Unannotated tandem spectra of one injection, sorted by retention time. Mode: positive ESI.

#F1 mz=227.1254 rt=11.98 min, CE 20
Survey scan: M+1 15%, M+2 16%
++++ (50-100%) | 46.0646, 77.0373
+++ (20-50%) | 163.9856
++ (5-20%) | 46.0099, 46.0505, 76.9411, 93.9441, 108.9819, 117.9285, 129.1729, 185.8747, 209.1961

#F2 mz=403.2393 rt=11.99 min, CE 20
++++ (50-100%) | 73.0284, 148.9519, 154.9516, 184.0703, 219.0976, 233.7727, 243.0968, 311.1280
+++ (20-50%) | 179.9392, 217.1584, 403.2392
++ (5-20%) | 65.9430, 69.0978, 165.1286, 198.0018, 200.1306, 319.8036, 339.8276, 399.4221

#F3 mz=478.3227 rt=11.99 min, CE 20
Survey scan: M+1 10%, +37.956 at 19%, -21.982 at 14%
++++ (50-100%) | 57.0690, 133.8954, 136.1216, 196.9264, 201.1233, 370.9002
+++ (20-50%) | 197.9387, 317.0887
++ (5-20%) | 225.8484, 226.0020, 325.6624, 435.7126, 478.3264

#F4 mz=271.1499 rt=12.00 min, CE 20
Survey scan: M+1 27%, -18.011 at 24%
++++ (50-100%) | 55.9808, 57.0737, 62.9811, 77.0361
+++ (20-50%) | 51.0268, 63.0887, 82.0726, 95.0319, 159.9450, 200.9852, 232.2158, 247.9409, 267.8108

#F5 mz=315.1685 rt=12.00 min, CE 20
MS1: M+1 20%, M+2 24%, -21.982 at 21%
++++ (50-100%) | 56.0486, 61.0381, 110.0760, 123.0785, 152.0919, 166.1073, 193.1294, 209.9372, 226.9602, 251.1560, 256.1200
+++ (20-50%) | 167.1143, 271.1750, 315.1720
++ (5-20%) | 107.9850, 198.8520, 272.7357, 280.2045

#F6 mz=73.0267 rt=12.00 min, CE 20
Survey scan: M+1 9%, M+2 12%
++++ (50-100%) | 55.9344
+++ (20-50%) | 70.1891, 71.3314

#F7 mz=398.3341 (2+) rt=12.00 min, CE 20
++++ (50-100%) | 41.0377, 43.0534, 45.0331, 184.0706
+++ (20-50%) | 57.0693, 71.0845, 73.0274, 81.0290, 87.0424, 89.0595, 146.3865, 220.9834, 255.1172, 264.2677, 315.9113, 318.1593, 319.1875, 478.3222
++ (5-20%) | 43.0167, 45.0567, 60.0803, 86.0377, 95.0713, 125.0018, 133.0984, 158.9728, 209.1144, 211.1310, 248.1028, 295.1934, 299.2555, 365.1299
+ (0-5%) | 230.8192, 236.9460, 249.1451, 457.3187

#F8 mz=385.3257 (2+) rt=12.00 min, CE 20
++++ (50-100%) | 41.0380, 109.1014, 184.0705, 264.2643, 265.2699, 368.1808
+++ (20-50%) | 251.2577, 253.1999, 326.0770, 364.0309
++ (5-20%) | 48.5056, 54.4946, 72.3638, 97.2355, 110.9846, 134.3542, 183.8083, 240.0651, 268.8767, 274.3266, 275.0142, 294.4461, 361.9413, 381.2576, 411.2629, 415.1016, 424.1113, 637.0247, 698.8818, 722.7494

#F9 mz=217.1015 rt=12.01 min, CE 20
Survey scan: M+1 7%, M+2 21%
++++ (50-100%) | 43.0279, 46.0278, 53.0514, 72.9382
+++ (20-50%) | 55.9548
++ (5-20%) | 56.0675, 58.9928, 72.9869, 165.9415, 211.1648

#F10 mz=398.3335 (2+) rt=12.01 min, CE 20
++++ (50-100%) | 184.0710, 264.2634
+++ (20-50%) | 43.0548, 45.0328, 55.1896, 57.0698, 58.0727, 61.0370, 71.0848, 91.0525, 101.0208, 109.0987, 120.0453, 121.0626, 124.9980, 143.0847, 165.0901, 179.1395, 184.0838, 199.0166, 209.1140, 221.1473, 258.0067, 259.0205, 281.0793, 318.1637, 319.1909, 321.2020, 334.7218, 343.2144, 400.2388
++ (5-20%) | 73.0270, 148.0822, 163.1110, 297.1711, 330.1901

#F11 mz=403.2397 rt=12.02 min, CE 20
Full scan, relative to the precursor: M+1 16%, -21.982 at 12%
++++ (50-100%) | 403.2422
+++ (20-50%) | 90.9448, 141.0898, 184.0709, 237.1584, 297.2741
++ (5-20%) | 156.9848, 164.9568, 233.1245, 233.9506, 253.1904, 278.2819, 368.1991
+ (0-5%) | 65.9697, 153.9495, 315.0544, 330.2478, 379.0022, 390.9114

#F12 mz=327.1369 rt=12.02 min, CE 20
++++ (50-100%) | 41.0382, 122.9724, 195.1174, 263.1956, 282.1365
+++ (20-50%) | 165.0892, 212.1892, 327.1369
++ (5-20%) | 47.3198, 54.3462, 85.2974, 133.5357, 134.5875, 148.1241, 186.1062, 187.8082, 203.9733, 219.5789, 267.4817, 270.1152, 271.4472, 301.5737, 315.5233

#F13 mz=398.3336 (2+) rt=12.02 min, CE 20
++++ (50-100%) | 43.0536, 45.0324, 46.0648, 61.0395, 166.0552, 265.2670
+++ (20-50%) | 69.0679, 86.0958, 86.1037, 95.0837, 121.0619, 133.0820, 145.0965, 184.0687, 185.0661, 239.2373, 262.2519, 264.2621, 319.1845, 320.1880, 352.0592, 363.2514, 368.3810, 478.3258, 479.3286
++ (5-20%) | 57.0676, 59.5445, 71.4828, 100.0484, 149.4757, 180.1319, 240.0269, 321.1996, 341.4260, 373.9946, 376.0461

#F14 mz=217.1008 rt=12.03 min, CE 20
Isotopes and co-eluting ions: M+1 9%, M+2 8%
++++ (50-100%) | 55.0530, 70.9579, 128.0732
+++ (20-50%) | 53.0377, 56.9421
++ (5-20%) | 209.1916

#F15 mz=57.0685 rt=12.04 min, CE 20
++++ (50-100%) | 54.1263, 54.1517

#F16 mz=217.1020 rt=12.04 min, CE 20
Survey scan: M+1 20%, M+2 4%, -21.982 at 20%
++++ (50-100%) | 147.0810, 156.9869
+++ (20-50%) | 63.9945, 84.9190, 120.9620, 122.1264, 153.8598, 172.0443, 196.8667

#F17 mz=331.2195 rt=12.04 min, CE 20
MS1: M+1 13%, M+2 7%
++++ (50-100%) | 331.2188
+++ (20-50%) | 44.0516, 69.0693, 115.0511, 136.0538, 152.0208
++ (5-20%) | 126.8363, 141.0684, 142.0398, 201.8241, 222.2701, 245.9990, 303.9064, 320.0060

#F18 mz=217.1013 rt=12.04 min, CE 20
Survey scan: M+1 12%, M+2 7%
++++ (50-100%) | 55.0213
+++ (20-50%) | 64.4151, 73.4684, 113.6816, 128.8123, 130.8953

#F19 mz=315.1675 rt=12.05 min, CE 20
++++ (50-100%) | 111.0904, 121.0609, 137.0677, 138.0795, 151.0845, 221.1533, 315.1657
+++ (20-50%) | 53.0415, 109.0751, 180.0752
++ (5-20%) | 82.0612, 122.9929, 182.0821, 293.8369, 307.7986

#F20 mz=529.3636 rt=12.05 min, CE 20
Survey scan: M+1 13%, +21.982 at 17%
++++ (50-100%) | 57.0710, 73.0311, 163.9849, 244.0700, 252.8681, 257.0838, 316.1885, 357.1813, 430.2878, 431.2945, 509.7181, 511.1762
+++ (20-50%) | 163.0974, 327.0978, 352.2162, 389.3090, 441.3095, 469.1483
++ (5-20%) | 58.0022, 126.0675, 130.1465, 223.0018, 279.0376, 292.9646, 314.2097, 320.9458, 379.0573, 384.7704, 437.4268, 442.7485, 498.9277, 499.4861, 520.1856

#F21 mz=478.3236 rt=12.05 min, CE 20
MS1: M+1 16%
++++ (50-100%) | 67.0529, 95.0854, 102.0903, 121.1017, 166.9762, 219.1301, 261.1805, 264.9912, 268.9437, 283.2652, 301.1392, 302.1577, 303.2224, 336.1693, 338.2736, 397.0351
+++ (20-50%) | 321.2361, 347.9592, 354.0967, 476.8203
++ (5-20%) | 52.9967, 131.8338, 239.0531, 277.9412, 337.2654, 358.9811, 388.8569, 395.9305, 453.8030

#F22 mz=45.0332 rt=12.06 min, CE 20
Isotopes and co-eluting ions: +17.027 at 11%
++++ (50-100%) | 40.3172

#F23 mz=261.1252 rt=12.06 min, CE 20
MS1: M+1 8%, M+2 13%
++++ (50-100%) | 261.1254
+++ (20-50%) | 55.9431, 102.9462
++ (5-20%) | 44.0108, 186.9089, 248.8128

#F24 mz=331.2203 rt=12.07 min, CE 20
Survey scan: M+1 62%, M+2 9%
++++ (50-100%) | 172.0648, 331.2213
+++ (20-50%) | 61.0113, 155.0908, 185.0911, 193.1183, 228.8630, 232.0985, 245.1886, 253.1100, 296.1834
++ (5-20%) | 65.0918, 94.9399, 134.9999, 136.0979, 261.2250, 315.8192, 325.9660

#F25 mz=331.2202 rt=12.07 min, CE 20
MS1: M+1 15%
++++ (50-100%) | 331.2173
+++ (20-50%) | 41.0380, 136.1181, 162.9128, 209.9673, 271.1153, 289.0309, 314.0870
++ (5-20%) | 65.0968, 80.1137, 123.0781, 148.0112, 192.8572, 304.0763

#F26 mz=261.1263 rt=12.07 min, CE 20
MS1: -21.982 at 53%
++++ (50-100%) | 71.0846, 153.9534, 261.1268
+++ (20-50%) | 56.9417, 160.1181
++ (5-20%) | 43.9055, 62.0444, 100.9055, 116.1296, 117.0154

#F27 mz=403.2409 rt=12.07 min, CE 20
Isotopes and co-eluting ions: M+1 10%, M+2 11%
++++ (50-100%) | 69.0700, 151.0734, 184.0724, 186.0203, 223.1430, 255.9435, 291.2830, 403.2435
+++ (20-50%) | 57.8976, 262.2521
++ (5-20%) | 42.0438, 72.0020, 77.9203, 116.8352, 118.9771, 163.9874, 168.8331, 197.2241, 273.3278, 332.6830, 371.0218, 384.7765

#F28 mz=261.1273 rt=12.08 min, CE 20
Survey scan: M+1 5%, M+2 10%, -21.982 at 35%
++++ (50-100%) | 105.0663, 261.1275
+++ (20-50%) | 56.9445, 57.0678, 130.9742
++ (5-20%) | 219.1133, 247.2534, 252.0712

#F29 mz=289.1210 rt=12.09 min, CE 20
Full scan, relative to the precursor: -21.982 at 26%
++++ (50-100%) | 289.1224
+++ (20-50%) | 110.9733, 202.1273
++ (5-20%) | 40.9484, 70.9390, 104.1007, 125.0634, 151.8525, 160.1215, 215.1743, 240.0846

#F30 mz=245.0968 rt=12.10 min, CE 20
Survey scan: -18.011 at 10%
++++ (50-100%) | 71.0837
+++ (20-50%) | 245.0956
++ (5-20%) | 128.0749, 165.9415, 196.1000, 218.1465, 236.2812

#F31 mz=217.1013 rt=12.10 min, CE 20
++++ (50-100%) | 55.0177, 55.9043, 55.9336, 56.9407
++ (5-20%) | 57.0866, 144.0852, 193.8001

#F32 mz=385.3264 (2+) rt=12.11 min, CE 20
++++ (50-100%) | 184.0714
+++ (20-50%) | 57.0677, 71.0850, 105.0691, 127.0377, 236.2341, 264.2683, 324.8773, 328.9265
++ (5-20%) | 45.0324, 55.0171, 186.2029, 262.9793, 327.1902, 387.1821, 763.9868
+ (0-5%) | 44.8889, 50.4223, 50.7252, 52.4262, 66.1434, 88.2327, 93.9486, 108.1418, 119.6105, 148.8921, 161.4852, 174.9364, 208.7939, 239.8265, 275.5149, 281.3528, 318.2091, 453.4615, 472.2477, 474.2650

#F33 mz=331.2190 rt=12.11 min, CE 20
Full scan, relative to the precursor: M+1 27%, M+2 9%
++++ (50-100%) | 207.0862
+++ (20-50%) | 44.0504, 48.0775, 53.0105, 100.0359, 247.0952, 316.8815, 319.8092

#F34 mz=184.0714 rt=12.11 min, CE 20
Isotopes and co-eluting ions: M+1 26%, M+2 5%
++++ (50-100%) | 42.1030, 56.9797, 64.5653, 76.9163, 95.3140, 100.2875, 108.2072, 142.5461

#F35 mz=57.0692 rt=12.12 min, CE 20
++++ (50-100%) | 47.9381

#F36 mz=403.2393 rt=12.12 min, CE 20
++++ (50-100%) | 403.2375
+++ (20-50%) | 164.0337, 188.0109, 205.0109, 221.0258, 305.9130
++ (5-20%) | 60.0014, 64.9397, 88.0438, 91.9304, 115.9095, 158.1155, 163.1030, 197.9841, 315.6740, 372.0518, 395.4272

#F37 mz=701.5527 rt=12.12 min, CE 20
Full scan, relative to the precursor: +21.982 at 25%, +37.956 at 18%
++++ (50-100%) | 184.0723
++ (5-20%) | 124.9970, 185.0755, 265.2655, 375.1367, 492.7406, 592.2949, 638.7082, 701.5568
+ (0-5%) | 62.9016, 64.0108, 69.0873, 137.8343, 152.0094, 211.9489, 242.0368, 322.9791, 383.2212, 449.5474, 485.1983, 488.8611, 513.3755, 611.8193, 643.2441

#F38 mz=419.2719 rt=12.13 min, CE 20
++++ (50-100%) | 419.2707
+++ (20-50%) | 80.0475, 164.0358, 185.0074, 250.0488, 304.6962
++ (5-20%) | 41.0369, 193.1021, 199.0158, 201.1618, 245.7530, 266.2514, 279.2132, 284.2602, 335.1594
+ (0-5%) | 50.0502, 79.0817, 88.1028, 88.8938, 195.7963, 223.9863, 247.2287, 266.2903, 267.9497, 309.3005, 315.9757, 348.0063, 353.9660, 383.2058, 397.3141

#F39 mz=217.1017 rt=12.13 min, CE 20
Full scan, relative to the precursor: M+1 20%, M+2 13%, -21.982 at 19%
++++ (50-100%) | 134.9558, 217.1026
+++ (20-50%) | 106.8512, 111.0376, 123.8660, 125.8788, 131.8912, 151.1889, 161.1269, 195.7744, 205.9106

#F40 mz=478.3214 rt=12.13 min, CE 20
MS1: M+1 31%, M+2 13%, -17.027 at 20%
++++ (50-100%) | 137.0952, 201.0051, 301.1805, 302.1722, 303.1866, 309.0796
+++ (20-50%) | 301.1426, 312.7936, 478.3253
++ (5-20%) | 74.8897, 133.0965, 197.0652, 274.3005, 394.1312, 413.1264, 455.2439, 472.5586, 473.8612

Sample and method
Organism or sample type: Homo sapiens
Acquired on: Bruker TIMS tof MS
Sample: extract: FASP filtrate; material: urine; sample source: Urine; factor: Metabolite peak Area; chromatography: Reversed phase; Bruker Intensity Solo 1.8 C18-2 (2.1 × 100 mm 1.8 μm 90 Å)
Study: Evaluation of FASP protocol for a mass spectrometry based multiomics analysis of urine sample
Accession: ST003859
